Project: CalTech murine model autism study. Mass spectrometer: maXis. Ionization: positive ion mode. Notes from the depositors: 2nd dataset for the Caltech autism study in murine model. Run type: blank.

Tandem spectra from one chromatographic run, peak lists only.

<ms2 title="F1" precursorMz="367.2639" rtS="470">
<peak_mz>75.044 82.945 85.064 88.077 99.082 119.071 130.998 140.892 153.157 154.014 181.034 182.054 219.131 221.147 225.030 230.071 245.149 259.064 260.240 269.147 285.054 287.140 305.681 317.175 321.191 324.868 328.213 329.011 329.190 329.279 333.717 341.166 345.265 349.236 365.136 367.261</peak_mz>
<h>8 7 8 8 10 9 7 10 9 7 12 8 11 8 9 9 10 9 10 10 10 8 12 11 8 8 11 8 8 9 14 8 8 8 11 100</h>
</ms2>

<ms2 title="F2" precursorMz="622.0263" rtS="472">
<peak_mz>149.958 205.019 232.918 243.937 245.937 247.932 249.186 262.991 268.989 269.943 274.935 291.115 295.242 305.250 319.226 320.232 321.239 323.216 328.195 335.185 337.232 341.269 344.239 358.093 393.972 413.971 440.259 457.279 475.217 540.006 552.233 565.391 580.079 597.205 619.347 622.030</peak_mz>
<h>3 3 3 5 5 7 5 5 3 4 3 5 5 3 4 7 22 4 4 4 9 3 3 3 3 7 3 5 3 7 4 3 5 3 8 100</h>
</ms2>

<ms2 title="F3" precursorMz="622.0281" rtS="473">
<peak_mz>102.055 155.008 173.038 196.154 245.938 249.184 290.048 290.923 297.239 305.201 305.245 305.269 307.194 319.247 321.236 322.246 323.234 323.266 329.948 337.231 338.222 339.248 367.156 371.981 393.972 407.320 419.199 442.069 447.513 477.991 540.004 557.997 572.915 594.113 619.413 622.032</peak_mz>
<h>4 4 4 6 7 4 4 8 4 7 4 5 4 4 12 4 8 6 5 22 5 6 4 4 4 6 4 4 5 9 9 5 4 5 5 100</h>
</ms2>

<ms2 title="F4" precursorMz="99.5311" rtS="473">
<peak_mz>86.022 87.005 88.021 88.082 96.011 97.009 97.026</peak_mz>
<h>27 31 65 12 100 57 32</h>
</ms2>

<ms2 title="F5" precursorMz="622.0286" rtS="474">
<peak_mz>77.004 165.025 176.991 179.034 227.932 236.133 269.938 286.003 287.998 291.031 305.236 309.952 314.854 319.221 321.239 322.243 323.260 331.959 337.231 338.242 340.950 372.679 393.967 402.275 411.986 421.246 424.977 454.650 455.984 476.003 495.353 540.000 558.023 619.414 620.405 622.026</peak_mz>
<h>5 3 3 3 4 4 5 5 4 4 5 3 3 3 14 5 6 5 19 16 4 3 8 4 6 3 4 3 8 4 3 8 5 5 4 100</h>
</ms2>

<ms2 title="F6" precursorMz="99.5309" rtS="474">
<peak_mz>86.018 87.004 87.026 88.004 88.023 96.010 97.008 97.028 97.871</peak_mz>
<h>33 27 23 49 74 100 63 61 11</h>
</ms2>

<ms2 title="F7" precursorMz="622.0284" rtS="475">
<peak_mz>151.067 208.965 210.917 226.983 245.933 266.934 279.002 284.959 289.942 293.101 294.137 296.151 305.238 309.203 317.215 319.221 320.237 321.245 322.236 324.980 331.956 335.055 337.233 341.239 353.290 393.973 411.060 413.963 475.986 477.990 505.212 508.006 540.000 563.524 619.361 622.031</peak_mz>
<h>4 5 4 5 6 5 5 5 4 5 7 4 4 12 4 5 4 21 7 4 4 5 21 4 4 4 4 8 10 5 4 4 8 4 7 100</h>
</ms2>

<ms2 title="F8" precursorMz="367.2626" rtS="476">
<peak_mz>129.053 161.005 165.049 176.986 183.017 183.058 190.941 193.084 198.128 205.933 209.048 218.122 223.129 225.142 232.026 239.061 241.115 257.100 263.186 277.214 281.143 290.232 294.721 301.132 307.262 315.185 322.673 327.184 333.296 335.262 359.239 359.792 360.208 365.191 365.269 367.262</peak_mz>
<h>17 6 8 6 8 7 7 7 7 12 7 8 9 7 8 8 7 9 7 7 6 8 7 7 7 12 12 8 7 7 7 9 6 10 13 100</h>
</ms2>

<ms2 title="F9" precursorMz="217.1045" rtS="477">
<peak_mz>84.959 131.002 139.997 143.091 151.938 152.062 152.902 153.935 155.068 158.056 173.135 174.948 177.218 182.096 187.002 191.109 192.076 192.781 192.968 193.006 195.013 196.921 198.116 207.045 208.094 210.119 211.010 213.139 215.139 217.103</peak_mz>
<h>6 7 8 7 12 10 7 7 7 10 6 6 8 11 6 5 12 7 9 6 10 7 5 6 13 11 5 7 7 100</h>
</ms2>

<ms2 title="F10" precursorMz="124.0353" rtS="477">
<peak_mz>80.049 97.030 102.913 109.040 113.965 124.039</peak_mz>
<h>34 26 20 22 21 100</h>
</ms2>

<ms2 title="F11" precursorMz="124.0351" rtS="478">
<peak_mz>88.023 99.014 100.031 109.082 114.029 124.036</peak_mz>
<h>32 22 23 21 52 100</h>
</ms2>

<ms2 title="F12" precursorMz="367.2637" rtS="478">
<peak_mz>116.937 129.014 141.985 149.013 169.121 179.121 193.166 195.120 201.119 203.087 212.118 217.077 240.022 241.092 265.188 269.132 271.149 303.209 308.985 313.741 315.215 318.996 324.207 327.984 329.950 330.782 344.776 345.001 347.167 348.315 354.286 358.704 359.202 365.131 365.212 367.264</peak_mz>
<h>12 8 8 12 13 9 11 13 11 8 11 7 9 7 8 9 12 11 8 10 9 12 8 15 8 13 8 10 9 8 12 9 8 44 23 100</h>
</ms2>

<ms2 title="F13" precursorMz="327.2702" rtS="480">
<peak_mz>77.005 85.032 95.016 113.025 129.090 139.002 149.089 153.009 155.065 161.096 161.127 163.080 169.019 173.096 176.986 181.122 209.140 221.145 223.119 233.130 240.183 241.191 242.142 249.266 281.134 293.210 294.152 294.933 295.228 307.210 308.213 309.261 310.309 325.226 325.278 327.268</peak_mz>
<h>14 4 29 7 4 4 4 5 5 9 4 5 5 4 4 4 4 4 5 5 4 4 8 4 4 6 7 7 4 7 8 4 6 5 9 100</h>
</ms2>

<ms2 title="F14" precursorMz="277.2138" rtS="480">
<peak_mz>87.040 95.035 95.048 107.085 108.040 112.024 119.085 121.033 149.025 156.988 169.889 173.129 186.997 199.121 202.989 206.015 207.040 208.062 212.975 213.972 220.059 221.196 224.147 237.223 244.132 245.035 247.037 256.168 259.082 259.194 261.212 275.011 277.212</peak_mz>
<h>7 9 12 10 8 22 12 8 18 9 12 9 8 9 11 8 15 9 10 5 9 18 14 10 12 8 9 11 9 10 9 11 100</h>
</ms2>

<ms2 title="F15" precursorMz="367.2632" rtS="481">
<peak_mz>80.021 93.070 96.014 123.116 134.981 143.066 145.018 166.040 167.109 193.147 195.006 197.113 209.122 217.042 219.048 219.117 221.047 251.264 256.950 277.031 285.198 301.256 313.202 314.911 315.156 326.759 328.254 330.257 337.048 346.224 361.146 365.058 365.096 365.150 365.443 367.265</peak_mz>
<h>15 18 12 11 11 9 10 12 9 10 14 10 13 9 9 10 9 11 12 14 10 9 11 11 12 13 11 12 14 15 10 12 18 15 14 100</h>
</ms2>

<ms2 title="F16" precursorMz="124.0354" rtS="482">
<peak_mz>84.961 115.961 124.039</peak_mz>
<h>100 32 95</h>
</ms2>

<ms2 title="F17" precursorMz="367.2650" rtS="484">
<peak_mz>78.059 81.064 86.095 114.949 132.958 150.977 151.076 154.001 174.087 175.030 193.118 208.970 247.085 249.235 253.003 271.097 276.141 281.108 283.007 294.943 301.171 307.232 309.717 321.204 321.237 329.388 333.016 337.205 343.172 347.172 347.229 355.225 359.195 365.131 365.260 367.265</peak_mz>
<h>12 8 8 6 6 10 9 9 8 6 6 6 6 5 6 5 11 7 7 7 7 7 6 9 8 9 9 8 10 6 7 8 7 19 15 100</h>
</ms2>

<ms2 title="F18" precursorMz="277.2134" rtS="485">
<peak_mz>81.036 95.062 107.071 136.928 151.069 151.110 161.004 163.035 164.980 167.034 173.037 176.937 183.014 204.948 207.012 207.050 209.066 221.163 221.188 233.934 234.990 237.068 237.148 244.957 246.163 246.998 257.008 277.213</peak_mz>
<h>9 11 5 8 8 5 6 7 9 5 6 7 8 6 12 5 5 4 4 9 8 6 4 10 7 6 12 100</h>
</ms2>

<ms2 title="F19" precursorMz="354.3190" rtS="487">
<peak_mz>75.028 77.005 83.085 85.109 94.035 95.017 99.065 117.074 121.069 122.069 131.053 131.088 136.955 147.024 147.084 149.084 177.100 191.020 195.116 281.242 295.222 299.173 307.835 313.290 324.155 330.282 331.301 331.745 332.305 333.301 333.758 340.746 343.762 349.312 352.213 354.316</peak_mz>
<h>3 3 4 4 4 16 3 8 7 3 4 19 3 3 6 4 3 3 4 3 3 3 3 23 3 3 76 3 20 5 3 3 3 16 3 100</h>
</ms2>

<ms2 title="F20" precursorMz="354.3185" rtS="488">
<peak_mz>75.026 77.007 79.020 85.103 91.056 93.037 95.016 109.024 113.080 117.072 118.076 123.041 131.089 135.084 147.087 165.095 168.044 195.111 196.049 217.870 227.124 251.147 313.209 313.289 314.289 330.790 331.302 332.305 333.306 334.314 339.302 343.191 349.311 350.318 352.212 354.318</peak_mz>
<h>3 4 5 5 3 4 4 5 4 12 5 4 3 8 3 4 3 3 3 3 3 4 4 17 3 3 58 16 4 3 3 3 9 5 3 100</h>
</ms2>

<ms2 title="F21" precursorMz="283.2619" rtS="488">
<peak_mz>79.055 85.026 85.101 95.082 96.088 101.058 107.083 109.101 110.116 111.092 119.059 121.011 121.099 125.092 131.974 141.131 144.154 177.175 181.162 181.994 190.171 205.042 206.933 207.204 223.206 237.119 242.287 243.141 247.094 247.179 247.220 263.120 265.258 281.204 281.259 283.259</peak_mz>
<h>13 10 15 10 15 12 14 18 17 12 10 8 11 10 10 18 17 23 11 10 8 16 9 10 21 10 17 9 9 18 12 14 28 9 30 100</h>
</ms2>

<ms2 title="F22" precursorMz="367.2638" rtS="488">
<peak_mz>85.101 144.090 148.046 173.070 176.087 184.073 209.134 212.141 217.077 224.138 226.184 227.133 237.006 249.098 259.328 265.102 269.098 296.134 305.098 315.179 326.763 328.168 328.749 329.193 336.253 340.219 341.240 344.268 345.768 346.216 357.107 359.283 361.026 365.251 365.276 367.266</peak_mz>
<h>6 6 5 5 6 8 4 6 5 5 7 5 6 5 6 5 5 8 5 5 6 7 5 5 7 8 6 6 6 6 5 5 5 8 9 100</h>
</ms2>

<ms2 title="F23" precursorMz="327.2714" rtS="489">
<peak_mz>77.006 81.069 95.017 97.101 99.023 113.022 131.034 136.930 155.077 171.017 172.953 179.100 184.186 193.193 209.126 219.054 226.121 228.990 239.244 245.040 245.195 251.280 261.240 267.271 268.188 273.921 275.156 281.707 295.224 304.299 308.172 308.209 309.227 311.326 325.255 327.271</peak_mz>
<h>22 5 26 5 5 10 6 4 5 5 4 5 6 6 5 5 5 6 5 4 7 5 5 4 7 5 5 5 5 5 5 5 6 6 7 100</h>
</ms2>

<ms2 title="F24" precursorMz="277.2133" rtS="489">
<peak_mz>95.019 95.087 97.992 112.991 113.028 127.113 131.062 147.118 149.022 160.093 170.962 181.160 193.027 200.920 206.157 218.106 221.072 221.142 221.192 222.989 229.994 233.131 253.009 254.955 255.084 260.210 277.215</peak_mz>
<h>8 8 9 8 8 10 9 8 8 12 10 8 8 5 11 10 6 10 5 8 11 7 5 15 6 7 100</h>
</ms2>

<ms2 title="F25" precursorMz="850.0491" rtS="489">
<peak_mz>124.080 185.963 201.979 205.070 231.048 245.936 254.963 259.134 260.109 301.141 312.990 331.274 340.914 352.099 363.957 368.284 379.122 402.195 412.253 418.745 432.924 449.962 464.185 511.066 514.171 514.472 543.971 563.977 583.963 584.983 645.623 655.972 675.984 808.003 809.012 850.040</peak_mz>
<h>4 4 3 3 4 10 3 4 5 3 4 3 5 3 4 3 4 3 3 4 3 4 4 4 4 3 4 6 4 6 4 4 8 100 17 43</h>
</ms2>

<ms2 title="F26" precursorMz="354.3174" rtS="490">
<peak_mz>75.027 77.006 77.024 95.015 99.063 115.055 117.051 117.073 131.089 141.016 147.084 159.090 159.118 173.048 183.065 197.074 204.108 215.203 219.095 224.151 242.096 257.146 267.194 283.893 297.257 305.212 313.295 331.242 331.302 331.947 332.303 337.168 344.184 349.312 350.319 354.318</peak_mz>
<h>5 6 3 6 6 3 5 10 4 3 12 3 4 3 6 4 3 3 3 3 4 3 6 3 4 3 15 4 80 4 19 3 5 11 5 100</h>
</ms2>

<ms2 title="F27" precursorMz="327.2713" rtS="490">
<peak_mz>77.006 79.002 84.038 85.028 95.016 96.994 97.011 99.078 113.028 114.032 131.077 135.077 143.001 155.068 176.895 187.113 205.156 213.096 227.187 230.885 249.215 266.103 267.173 283.161 289.250 295.047 296.200 302.183 303.973 307.250 313.243 315.242 316.696 319.259 325.279 327.271</peak_mz>
<h>27 7 6 8 45 6 7 5 5 7 5 5 6 6 7 6 5 5 5 5 5 6 5 5 5 6 5 5 5 6 11 5 6 6 7 100</h>
</ms2>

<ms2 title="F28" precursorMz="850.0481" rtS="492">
<peak_mz>184.076 245.932 258.940 288.950 318.912 319.931 343.232 354.250 368.971 374.429 381.187 387.309 413.048 422.969 447.104 452.094 501.252 502.925 507.158 525.551 543.151 563.976 576.965 607.240 671.855 675.976 695.996 697.258 716.479 724.416 803.051 807.913 807.996 808.997 812.915 850.040</peak_mz>
<h>4 4 3 3 3 4 4 3 4 4 3 4 3 3 3 3 3 3 3 4 3 4 4 4 3 8 4 3 3 3 4 6 100 15 3 29</h>
</ms2>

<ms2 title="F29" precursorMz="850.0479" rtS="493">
<peak_mz>164.916 175.986 184.074 197.131 201.017 201.067 233.052 248.921 250.912 261.000 267.002 276.033 319.257 395.223 431.943 501.532 518.742 523.955 543.961 563.969 584.201 626.376 644.264 652.735 655.970 656.984 675.973 689.395 695.979 781.544 792.184 807.377 808.003 809.009 847.442 850.048</peak_mz>
<h>4 6 4 4 4 4 3 5 4 6 4 4 3 4 3 4 4 3 6 7 3 3 4 3 9 3 11 3 5 5 5 3 100 22 4 27</h>
</ms2>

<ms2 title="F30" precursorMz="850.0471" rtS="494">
<peak_mz>182.971 184.077 230.926 238.105 242.813 248.922 289.198 339.060 392.196 394.416 396.025 400.262 411.015 411.940 417.937 451.941 455.165 461.999 471.962 478.688 488.029 489.762 513.245 546.961 590.978 598.742 653.650 655.969 675.982 694.008 806.585 807.905 808.000 808.999 847.821 850.057</peak_mz>
<h>4 11 4 4 5 4 5 5 4 5 5 5 5 6 5 7 5 4 7 6 6 6 5 5 5 5 6 12 6 6 5 8 100 16 6 26</h>
</ms2>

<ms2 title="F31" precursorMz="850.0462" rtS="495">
<peak_mz>135.979 159.002 175.990 183.952 184.074 266.928 268.925 276.082 292.351 293.206 294.989 305.913 339.016 397.868 399.939 413.038 430.869 437.958 479.162 487.135 487.912 491.039 507.205 547.186 563.953 595.653 600.150 670.157 675.999 786.386 791.777 808.002 808.929 809.005 810.017 850.048</peak_mz>
<h>4 5 5 4 4 9 4 5 4 4 4 4 4 4 4 5 4 5 4 5 4 7 5 4 9 4 4 4 7 5 4 100 4 24 4 28</h>
</ms2>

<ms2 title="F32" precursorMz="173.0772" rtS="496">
<peak_mz>90.903 98.994 122.015 131.928 149.947 149.962 150.017 151.943 152.061 154.998 155.975 168.947 173.078</peak_mz>
<h>14 9 7 6 9 9 32 16 6 6 9 8 100</h>
</ms2>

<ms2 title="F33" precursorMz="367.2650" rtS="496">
<peak_mz>93.885 94.039 117.089 121.098 125.022 139.037 143.071 190.944 190.964 211.096 231.150 242.918 250.123 254.964 257.080 263.198 269.172 271.159 276.103 284.121 296.177 297.078 299.187 310.245 316.114 318.396 329.228 330.878 337.103 343.678 345.266 349.275 350.273 365.133 365.246 367.263</peak_mz>
<h>6 6 6 6 5 5 5 6 5 5 5 6 5 4 4 5 4 5 4 5 6 4 5 4 5 5 5 4 5 5 6 6 4 14 7 100</h>
</ms2>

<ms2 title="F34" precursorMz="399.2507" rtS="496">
<peak_mz>99.043 125.020 140.899 143.013 144.019 149.007 154.100 164.953 172.980 189.008 199.041 205.036 212.049 214.060 216.928 221.142 231.009 267.094 302.109 339.227 345.762 347.053 354.884 355.199 357.188 367.279 368.275 378.269 378.777 379.224 381.253 387.204 387.273 397.246 397.318 399.254</peak_mz>
<h>17 22 15 39 17 15 13 14 14 16 17 13 12 14 15 18 12 13 13 12 12 14 18 26 21 18 14 15 14 17 16 12 21 31 12 100</h>
</ms2>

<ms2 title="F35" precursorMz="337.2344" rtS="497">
<peak_mz>85.091 106.955 117.092 123.034 125.020 125.991 137.056 138.064 139.037 139.068 143.031 149.013 154.140 173.079 179.069 180.070 184.956 190.927 193.087 210.115 236.103 239.157 245.060 249.175 263.191 295.170 297.042 305.048 306.236 307.185 314.115 319.215 322.980 335.221 335.308 337.233</peak_mz>
<h>3 3 3 6 21 4 5 5 36 3 3 3 4 3 22 4 3 4 6 3 5 5 3 8 4 3 3 3 3 4 3 4 4 39 7 100</h>
</ms2>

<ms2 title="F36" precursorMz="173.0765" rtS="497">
<peak_mz>129.878 131.925 133.927 137.136 149.939 150.009 152.946 155.980 157.073 159.968 169.949 173.076</peak_mz>
<h>13 14 8 12 7 34 10 8 7 10 5 100</h>
</ms2>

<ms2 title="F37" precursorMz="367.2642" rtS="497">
<peak_mz>87.044 105.040 132.965 143.018 159.942 185.018 188.916 202.027 205.033 210.117 211.125 212.778 219.086 227.126 229.091 261.139 291.270 302.926 320.235 323.257 324.116 324.163 330.040 333.126 335.246 336.739 343.689 347.164 347.243 350.299 351.239 351.744 361.206 365.145 365.264 367.267</peak_mz>
<h>7 8 12 9 9 7 7 6 7 7 11 10 8 7 8 9 11 10 6 6 7 9 7 7 9 7 10 7 13 8 10 8 7 13 11 100</h>
</ms2>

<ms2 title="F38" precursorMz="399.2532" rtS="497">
<peak_mz>93.064 95.084 96.045 110.104 123.041 125.019 143.014 145.019 151.030 157.029 171.039 173.033 183.988 189.080 199.037 238.146 255.159 262.066 263.207 295.223 310.163 311.201 320.208 329.211 347.210 349.319 358.288 368.801 371.204 375.201 376.219 378.788 388.794 393.177 397.234 399.257</peak_mz>
<h>19 11 13 11 18 42 44 12 11 20 22 11 23 11 15 11 15 11 15 11 11 15 12 11 13 17 21 13 21 27 11 19 15 12 54 100</h>
</ms2>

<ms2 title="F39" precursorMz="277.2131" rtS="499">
<peak_mz>77.004 82.870 115.051 116.930 139.989 149.024 182.976 183.173 202.002 211.974 213.930 219.177 226.105 229.992 234.131 243.152 255.007 255.096 255.922 255.987 256.049 257.036 258.140 262.100 275.135 277.214</peak_mz>
<h>7 11 9 4 10 30 10 6 4 10 9 8 14 9 9 7 9 7 5 7 9 6 9 8 9 100</h>
</ms2>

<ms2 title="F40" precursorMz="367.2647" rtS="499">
<peak_mz>95.013 135.114 144.089 149.003 150.063 151.978 156.926 156.993 195.097 207.015 210.135 213.041 227.125 237.213 239.121 243.126 248.252 257.019 259.167 270.995 299.177 305.111 313.196 319.199 326.252 329.146 331.324 336.087 339.739 348.323 354.109 359.267 365.148 365.269 365.303 367.265</peak_mz>
<h>6 4 6 6 6 5 4 4 4 4 6 4 5 4 4 4 7 6 5 4 8 8 4 6 4 4 4 4 4 5 7 4 9 6 4 100</h>
</ms2>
